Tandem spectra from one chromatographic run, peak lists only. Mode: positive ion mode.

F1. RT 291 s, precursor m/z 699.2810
159.1140 48
183.0974 51
337.1117 39
445.2365 75
503.2451 319
504.2519 86
505.2468 51
562.2569 362
563.2614 262
696.2899 125
697.3057 46
697.3502 60
697.3935 60
699.2838 999

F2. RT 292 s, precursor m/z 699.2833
149.1002 59
277.2181 67
295.2195 67
307.0960 243
337.2461 56
373.2768 61
503.2435 382
504.2454 80
562.2610 354
563.2570 193
696.3041 140
697.3327 221
697.4089 67
699.2820 999

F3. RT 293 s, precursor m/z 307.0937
97.9889 42
99.0773 48
123.0785 83
132.0472 44
137.0560 77
149.1297 51
161.0958 45
163.1124 56
218.0823 39
229.1401 39
264.1236 50
285.1428 39
291.1898 67
307.0940 999

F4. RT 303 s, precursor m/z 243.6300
113.9623 111
115.0548 81
149.0709 79
182.1050 81
186.1177 81
195.0990 97
204.1070 171
214.1154 183
222.0946 107
223.1175 288
232.0426 83
232.1232 999
233.1255 91
241.1293 199

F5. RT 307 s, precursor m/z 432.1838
149.0607 468
221.1147 446
265.1429 710
266.1482 261
290.1201 528
316.1384 214
362.1419 578
386.1891 248
404.1890 562
405.1926 195
413.3092 198
415.2195 210
415.3219 248
432.1808 999

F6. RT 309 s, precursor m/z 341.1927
105.0331 167
121.0252 34
162.0961 32
163.0748 575
185.1301 40
187.1485 34
207.1101 41
259.1668 39
293.0674 36
295.2432 40
301.1194 33
322.2177 44
339.1151 46
341.1931 999

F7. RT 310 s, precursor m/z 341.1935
105.0319 95
163.0292 23
163.0452 20
163.0743 479
165.1255 19
311.1526 26
322.2605 19
323.2686 20
334.1805 19
339.1097 121
339.1532 42
339.1898 41
339.2506 21
341.1924 999

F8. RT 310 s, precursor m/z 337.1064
95.0862 10
133.1003 11
143.0426 9
146.0923 12
180.0035 7
185.1049 13
222.0429 10
277.1345 8
301.2022 8
319.2052 8
320.2726 9
335.1704 8
335.2198 154
337.1052 999

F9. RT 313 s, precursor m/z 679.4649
123.1190 49
261.2210 133
335.2154 55
337.1043 274
338.1104 59
353.2671 81
365.1358 656
366.1414 102
367.1434 35
381.1280 38
415.2819 48
491.2360 37
677.4331 38
679.4622 999

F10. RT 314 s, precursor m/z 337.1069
152.0710 7
179.0849 8
189.0313 8
217.1100 8
224.1525 8
286.9114 7
287.2068 8
301.3090 9
317.2408 16
319.2233 9
335.1562 19
335.2176 192
335.2692 7
337.1046 999

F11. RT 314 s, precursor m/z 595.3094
149.0603 65
211.0951 60
217.1209 59
261.1057 60
284.8752 69
311.1298 117
340.1487 62
365.1320 66
381.1343 99
407.1925 59
407.2178 80
592.4188 127
593.3383 159
595.3059 999

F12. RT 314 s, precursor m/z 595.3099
119.0874 89
125.0973 103
163.0790 87
177.0332 111
196.1269 84
311.1258 254
355.1685 127
407.1989 118
437.2098 101
592.3817 84
592.4413 127
593.3282 145
593.3796 130
595.3087 999

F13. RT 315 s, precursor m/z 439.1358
149.0544 140
183.1185 150
207.1698 101
239.7839 90
252.1584 97
295.1988 104
299.2536 90
301.2180 106
334.0923 90
383.3008 99
401.3476 136
437.2575 85
437.3011 127
439.1360 999

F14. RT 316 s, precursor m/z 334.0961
105.0332 112
149.0592 999
150.0629 142
334.0961 117

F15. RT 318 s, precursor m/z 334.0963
105.0332 118
149.0594 999
150.0627 141
334.0969 190

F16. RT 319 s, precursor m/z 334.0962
105.0333 107
149.0593 999
150.0629 139
334.0963 266

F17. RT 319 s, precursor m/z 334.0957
105.0336 140
149.0594 999
150.0627 155
197.0117 50
215.0219 48
334.0963 229

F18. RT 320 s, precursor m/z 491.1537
105.0330 101
149.0595 224
179.0019 44
197.0124 69
215.0228 58
334.0962 999
335.0993 88
371.0795 35
475.1068 103

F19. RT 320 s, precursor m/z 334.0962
105.0330 114
149.0593 999
150.0627 139
215.0225 30
334.0963 368

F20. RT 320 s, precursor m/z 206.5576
77.0399 61
83.0838 36
105.0338 999
106.0358 75
135.0868 49
149.0595 34
160.9920 136
165.1125 86
166.0952 36
179.0013 193
195.0251 33
195.0470 61
197.0133 258
204.0501 60

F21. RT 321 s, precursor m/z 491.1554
105.0330 88
149.0595 196
179.0015 37
197.0127 39
215.0222 45
334.0966 999
335.0990 94
371.0777 33
475.1058 81

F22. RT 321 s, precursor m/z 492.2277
105.0332 81
149.0595 227
179.0021 43
197.0103 50
215.0220 59
285.0629 31
334.0961 999
335.0995 118
371.0789 61
389.0918 34
475.1070 103

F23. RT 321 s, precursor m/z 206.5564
83.0616 43
95.0439 45
105.0342 999
106.0380 47
148.0847 135
149.1014 40
150.9789 42
165.1199 73
176.9785 40
179.0012 190
189.1637 58
195.0509 281
197.0092 145
204.0525 213

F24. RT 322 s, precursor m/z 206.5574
81.0274 66
95.0487 96
105.0334 999
106.0365 120
115.0358 54
149.0913 56
160.9926 239
165.1113 148
166.1010 57
168.1077 56
179.0001 141
195.0477 406
197.0134 256
204.0523 165

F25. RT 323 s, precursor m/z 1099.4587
131.0838 44
417.2466 35
477.2650 39
679.3156 49
739.3219 35
799.3436 54
859.3708 61
919.4002 50
920.3948 37
979.4105 77
1039.4442 109
1040.4360 66
1041.4529 45
1099.4558 999

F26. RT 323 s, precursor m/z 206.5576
95.0830 78
105.0333 999
106.0348 93
117.0033 62
119.0893 82
165.0984 109
166.0979 109
178.1102 73
178.9975 222
180.0048 58
186.0478 65
195.0446 220
197.0136 483
204.0566 158

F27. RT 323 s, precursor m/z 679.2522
149.0597 40
245.2277 34
263.2356 88
337.1060 422
337.2719 79
338.1070 73
338.2808 34
355.2824 143
363.1174 55
365.0635 42
365.1361 999
366.1378 236
677.4462 64

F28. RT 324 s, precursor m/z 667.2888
337.1044 999
338.1086 196
353.0784 109

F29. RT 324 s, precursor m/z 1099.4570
207.1145 31
357.2279 37
419.2479 34
477.2561 43
559.2637 25
619.2815 25
799.3497 37
859.3721 53
919.4053 40
979.4127 107
980.4194 30
1039.4368 104
1040.4508 61
1099.4557 999

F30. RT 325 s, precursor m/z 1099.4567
131.0835 28
169.0965 27
680.3141 25
799.3604 41
859.3760 30
860.3823 27
919.4018 60
920.3887 44
979.4059 85
980.4208 55
1039.4370 83
1040.4360 98
1041.4591 34
1099.4602 999

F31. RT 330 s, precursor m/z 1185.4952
169.0981 25
181.1008 37
383.2349 29
885.3927 34
945.4028 55
946.4051 45
1005.4200 59
1006.4453 36
1065.4515 74
1066.4423 60
1067.4581 27
1125.4680 110
1126.4752 67
1185.4956 999

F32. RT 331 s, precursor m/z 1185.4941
220.1213 32
563.2994 46
765.3502 35
825.3604 32
885.3867 36
886.4050 32
945.4028 85
1005.4282 86
1006.4431 45
1065.4468 80
1066.4561 60
1125.4692 124
1126.4771 66
1185.4943 999

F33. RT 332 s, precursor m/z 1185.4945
167.0887 33
443.2673 32
705.3148 28
765.3439 34
885.3768 29
945.4127 73
1005.4363 99
1007.4395 32
1065.4570 85
1066.4454 75
1125.4794 115
1126.4768 99
1128.5243 28
1185.4951 999

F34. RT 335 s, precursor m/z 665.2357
337.1053 383
338.1079 80
351.1195 999
352.1227 156

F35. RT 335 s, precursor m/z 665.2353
337.1035 560
338.1080 81
351.1200 999
352.1240 247
353.1230 30

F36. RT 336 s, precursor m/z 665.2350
337.1045 777
338.1078 174
351.1201 999
352.1239 183

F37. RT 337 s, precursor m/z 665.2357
337.1048 816
338.1096 158
351.1210 999
352.1242 216
663.4267 32

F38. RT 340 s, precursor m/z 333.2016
105.0374 53
149.0592 999
150.0620 126
331.1979 110
333.2037 313

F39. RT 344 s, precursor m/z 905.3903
209.1324 114
273.1774 110
291.1099 112
337.2486 135
493.3122 89
495.2691 98
545.2577 93
601.7406 95
613.2704 120
726.3275 123
845.3564 133
846.3698 147
902.5330 114
905.3960 999

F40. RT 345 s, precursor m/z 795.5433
89.0578 29
133.0149 24
192.0002 19
251.1250 22
269.1429 20
300.1753 20
335.2259 20
579.0162 21
689.3712 20
791.4382 30
791.6019 26
793.4749 27
793.9925 21
795.5421 999

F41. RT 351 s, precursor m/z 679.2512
337.1041 999
338.1072 182
365.1352 599
366.1397 130

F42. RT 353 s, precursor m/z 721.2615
163.0744 247
164.0762 31
365.1364 999
366.1385 248
367.1455 33
379.1166 512
380.1195 114

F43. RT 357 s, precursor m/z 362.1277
105.0334 220
163.0750 999
164.0786 137
362.1288 149

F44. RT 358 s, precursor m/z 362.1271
105.0332 243
163.0749 999
164.0786 150
362.1267 108

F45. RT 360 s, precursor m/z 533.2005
105.0331 119
163.0746 178
197.0109 41
215.0229 40
301.1094 45
362.1273 999
363.1311 113
399.1104 77
503.1363 148
504.1398 51
521.1479 38

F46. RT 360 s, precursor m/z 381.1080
95.0851 137
105.0345 88
113.0586 88
125.0998 114
145.1078 107
273.0166 114
283.1587 91
284.2226 104
338.1187 104
343.2234 104
347.2458 130
347.2909 114
365.2765 137
381.1109 999

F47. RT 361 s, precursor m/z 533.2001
105.0332 100
163.0751 167
197.0126 41
215.0228 34
301.1100 48
362.1280 999
363.1308 127
399.1115 90
503.1375 149
504.1410 51
521.1467 53

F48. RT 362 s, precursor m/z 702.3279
163.0751 322
164.0784 37
343.1538 111
365.1360 999
366.1392 32

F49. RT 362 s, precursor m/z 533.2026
105.0334 98
163.0754 148
197.0128 50
215.0220 39
301.1088 39
362.1279 999
363.1313 115
399.1133 83
503.1378 127
504.1429 39
521.1495 54

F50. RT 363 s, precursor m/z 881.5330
89.0586 99
124.0778 46
133.0845 109
163.0780 45
175.0947 51
177.1109 73
247.2028 33
291.2309 46
365.1423 33
727.4548 41
878.5248 35
879.0497 258
879.5501 294
881.5296 999

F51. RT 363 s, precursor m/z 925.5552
247.9337 42
565.9627 40
677.9725 98
789.9925 121
922.0093 999
923.0110 230
923.0711 112
923.5747 95
924.0055 42
925.5533 456

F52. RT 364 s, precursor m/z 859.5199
89.0583 30
133.0848 87
177.1118 36
221.1401 35
243.1500 30
247.2081 47
291.2314 29
365.1317 37
848.5164 35
855.5760 57
856.5204 40
857.0402 396
857.5389 396
859.5140 999

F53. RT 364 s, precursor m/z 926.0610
89.0594 43
133.0858 83
247.9315 50
321.9283 58
565.9573 42
677.9763 87
789.9913 111
922.0082 999
923.0150 283
923.0699 203
923.5779 172
924.0126 70
924.0793 97
926.0565 688

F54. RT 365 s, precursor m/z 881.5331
87.0448 24
89.0604 65
133.0854 94
166.0891 23
177.1116 58
247.2067 45
291.2328 38
451.2257 29
838.9690 21
877.5854 20
878.5113 30
879.0480 345
879.5525 327
881.5294 999

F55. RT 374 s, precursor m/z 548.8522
85.1002 282
89.0595 964
121.0637 276
133.0865 999
163.0758 247
166.0883 269
177.1121 611
221.1396 214
232.1315 231
477.2714 352
477.7704 250
540.3350 376
540.8400 435
548.8513 887

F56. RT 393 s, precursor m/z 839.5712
89.0605 8
133.0847 9
835.6223 40
836.6252 30
837.6247 6
839.5714 999

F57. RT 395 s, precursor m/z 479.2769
136.9987 326
191.0096 161
193.0624 113
200.9948 92
219.0054 999
220.0095 80
237.0145 88
275.0681 100
293.0792 99
349.1413 330
405.2050 232
423.2132 146
465.3787 337
479.2769 557

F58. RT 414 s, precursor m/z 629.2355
89.0591 30
133.0830 24
163.0747 30
261.1083 160
262.1098 38
287.0871 30
325.1972 125
326.2012 30
409.1307 151
410.1437 30
507.1977 73
611.4791 40
627.4069 39
629.2363 999

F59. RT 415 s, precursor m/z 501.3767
85.1012 18
89.0584 18
115.0760 13
123.1251 11
177.1098 10
183.1002 11
233.2902 13
303.2239 11
311.1420 10
472.9872 12
498.2704 15
499.2811 15
499.3744 167
501.3768 999

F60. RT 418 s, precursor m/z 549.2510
233.0792 78
337.1086 111
419.2224 81
421.2542 66
433.2029 136
434.2063 66
521.2487 125
522.2400 67
545.4000 84
546.3423 72
546.4041 758
547.3622 239
547.4088 270
549.2509 999

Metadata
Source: Homo sapiens
Mass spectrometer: maXis
Material: feces
Title: Danone fermentation study
